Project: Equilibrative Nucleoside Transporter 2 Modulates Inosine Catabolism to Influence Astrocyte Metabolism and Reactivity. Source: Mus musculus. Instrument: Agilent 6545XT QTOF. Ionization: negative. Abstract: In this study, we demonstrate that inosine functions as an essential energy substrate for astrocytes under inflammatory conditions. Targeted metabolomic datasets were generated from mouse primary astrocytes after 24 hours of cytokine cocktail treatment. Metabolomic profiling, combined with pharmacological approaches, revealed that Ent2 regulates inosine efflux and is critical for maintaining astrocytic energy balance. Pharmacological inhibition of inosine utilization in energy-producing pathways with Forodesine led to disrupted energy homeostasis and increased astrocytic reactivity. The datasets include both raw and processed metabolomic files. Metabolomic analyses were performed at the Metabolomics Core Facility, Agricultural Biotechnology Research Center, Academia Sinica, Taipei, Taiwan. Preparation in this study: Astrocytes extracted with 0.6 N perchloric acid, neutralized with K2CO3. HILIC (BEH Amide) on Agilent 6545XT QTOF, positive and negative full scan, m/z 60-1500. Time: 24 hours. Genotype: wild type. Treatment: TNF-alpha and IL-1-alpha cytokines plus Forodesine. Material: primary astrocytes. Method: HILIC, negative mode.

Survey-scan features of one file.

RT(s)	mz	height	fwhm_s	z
693	237.6	2.9e2	11	-
693	256.1	2.7e2	4	-
694	425.6	3.3e2	5	-
694	391.1	3.0e2	32	-
695	434.1	3.3e2	6	-
696	281.1	2.9e2	6	-
696	80.9	2.7e2	5	-
696	419.1	2.7e2	7	-
697	467.0	3.4e2	5	-
698	199.0	3.3e2	4	-
698	490.1	2.8e2	3	-
699	544.4	2.8e2	8	-
700	451.7	3.1e2	3	-
702	426.6	2.5e2	4	-
703	425.6	2.9e2	4	-
704	251.0	2.9e2	2	-
706	484.4	3.3e2	18	-
706	80.9	3.1e2	4	-
706	467.3	2.8e2	10	-
707	116.9	2.8e2	3	-
708	247.1	2.6e2	3	-
709	467.0	2.8e2	3	-
710	508.6	3.3e2	9	-
711	489.1	3.3e2	5	-
711	462.6	3.1e2	7	-
713	608.1	3.6e2	31	-
713	372.1	2.8e2	6	-
714	617.4	2.7e2	2	-
715	483.1	3.2e2	8	-
715	434.1	2.5e2	3	-
715	373.1	2.8e2	3	-
716	508.6	2.6e2	3	-
719	489.1	2.9e2	3	-
720	462.7	3.2e2	6	-
733	462.7	2.9e2	3	-
733	617.1	3.5e2	7	-
733	508.6	2.7e2	5	-
734	484.4	2.6e2	6	-
734	99.0	2.9e2	10	-
734	717.1	2.8e2	4	-
737	489.4	3.5e2	7	-
737	303.5	3.3e2	5	-
737	463.4	2.8e2	3	-
745	73.0	3.4e2	7	-
747	477.4	3.2e2	12	-
748	436.1	2.6e2	6	-
749	469.1	2.7e2	2	-
750	73.0	3.2e2	5	-
753	416.1	3.3e2	11	-
754	194.9	3.4e2	10	-
756	508.6	2.8e2	3	-
759	478.4	3.5e2	4	-
760	283.3	2.7e2	4	-
762	416.1	3.2e2	9	-
764	78.0	2.9e2	6	-
766	69.0	2.8e2	4	-
766	231.0	2.5e2	5	-
767	517.1	2.7e2	7	-
774	416.1	2.9e2	6	-
782	517.1	3.5e2	7	-
783	69.0	3.2e2	7	-
785	484.1	2.8e2	3	-
789	131.0	2.8e2	7	-
795	483.7	3.2e2	15	-
798	283.3	2.9e2	7	-
801	435.1	3.1e2	6	-
804	283.3	3.2e2	3	-
810	131.0	3.0e2	5	-
821	131.0	3.2e2	7	-
822	231.0	3.3e2	15	-
822	121.0	3.0e2	4	-
824	283.3	2.7e2	9	-
825	189.0	2.8e2	3	-
828	231.0	2.7e2	2	-
837	197.0	2.6e2	3	-
841	69.0	3.2e2	12	-
845	121.0	2.7e2	4	-
847	197.0	3.0e2	11	-
848	131.0	3.6e2	2	-
850	283.3	2.8e2	4	-
856	231.0	3.6e2	16	-
872	231.0	3.1e2	3	-
878	231.0	3.4e2	4	-
878	131.0	3.3e2	4	-
883	231.0	3.0e2	4	-
884	197.0	3.3e2	26	-
884	131.0	2.9e2	5	-
888	113.0	3.0e2	4	-
890	69.0	3.5e2	11	-
902	283.3	2.6e2	9	-
906	69.0	3.5e2	3	-
908	231.0	3.0e2	5	-
914	131.0	2.9e2	6	-
918	231.0	3.3e2	4	-
924	69.0	3.5e2	7	-
926	131.0	3.0e2	2	-
926	157.0	3.6e2	28	-
928	231.0	3.1e2	10	-
939	73.0	3.6e2	8	-
939	69.0	3.3e2	13	-
944	231.0	2.8e2	4	-
946	87.0	3.1e2	5	-
